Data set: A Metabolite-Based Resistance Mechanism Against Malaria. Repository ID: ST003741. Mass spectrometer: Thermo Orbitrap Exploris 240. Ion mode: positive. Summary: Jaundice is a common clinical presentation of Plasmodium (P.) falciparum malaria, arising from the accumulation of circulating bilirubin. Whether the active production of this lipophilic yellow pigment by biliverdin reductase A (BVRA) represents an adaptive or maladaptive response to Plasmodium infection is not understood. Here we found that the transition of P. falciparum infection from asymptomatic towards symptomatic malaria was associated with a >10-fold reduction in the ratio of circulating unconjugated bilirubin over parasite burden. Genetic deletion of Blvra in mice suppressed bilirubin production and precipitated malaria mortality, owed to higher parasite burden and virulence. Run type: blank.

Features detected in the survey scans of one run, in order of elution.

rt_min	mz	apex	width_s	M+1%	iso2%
19.36	121.0872	1.1e4	31	-	-
19.37	262.0733	1.2e4	23	-	-
19.37	396.3313	1.0e4	53	-	-
19.39	302.2321	1.3e4	41	-	-
19.39	193.1431	1.2e4	22	-	-
19.39	310.2302	1.2e4	38	-	-
19.39	399.2498	1.0e4	25	-	-
19.40	385.2983	1.1e4	7	-	-
19.42	126.0547	1.2e4	46	-	-
19.42	389.3004	1.0e4	13	-	-
19.42	340.2322	1.0e4	12	-	-
19.42	374.2167	9.8e3	5	-	-
19.42	433.2830	9.7e3	10	-	-
19.43	541.4495	1.0e4	22	-	-
19.43	274.1645	1.0e4	8	-	-
19.45	332.3176	2.2e4	23	-	-
19.46	372.2738	1.2e4	25	-	-
19.46	253.1642	1.1e4	77	-	-
19.46	356.2637	9.7e3	40	-	-
19.48	103.0863	5.5e4	6	-	-
19.48	153.1132	1.9e4	8	-	-
19.48	71.0602	1.5e4	8	-	-
19.48	312.2528	1.1e4	20	-	-
19.51	312.2295	9.8e3	16	-	-
19.53	688.5190	1.0e4	18	-	-
19.57	256.2267	1.2e4	37	-	-
19.57	432.2947	1.0e4	18	-	-
19.60	601.4706	9.7e3	19	-	-
19.62	370.2946	1.0e4	24	-	-
19.65	378.2480	1.1e4	46	-	-
19.67	282.1907	1.3e4	43	-	-
19.70	113.0707	6.2e4	4	-	-
19.70	99.0550	5.5e4	4	-	-
19.70	137.0456	1.1e4	18	-	-
19.70	502.8491	1.0e4	14	-	-
19.73	124.0584	9.9e3	13	-	-
19.76	546.3734	1.4e4	25	-	-
19.76	169.0969	1.0e4	19	-	-
19.76	211.1437	1.0e4	15	-	-
19.76	265.1642	9.8e3	45	-	-
19.77	193.1431	1.1e4	14	-	-
19.77	832.2390	1.0e4	17	-	-
19.79	171.1207	1.0e4	12	-	-
19.84	112.0867	2.3e4	6	-	-
19.85	113.0707	5.4e4	7	-	-
19.85	103.0864	4.1e4	6	-	-
19.85	332.3199	1.9e4	19	-	-
19.87	294.1907	1.1e4	15	-	-
19.90	74.0970	5.8e4	5	-	-
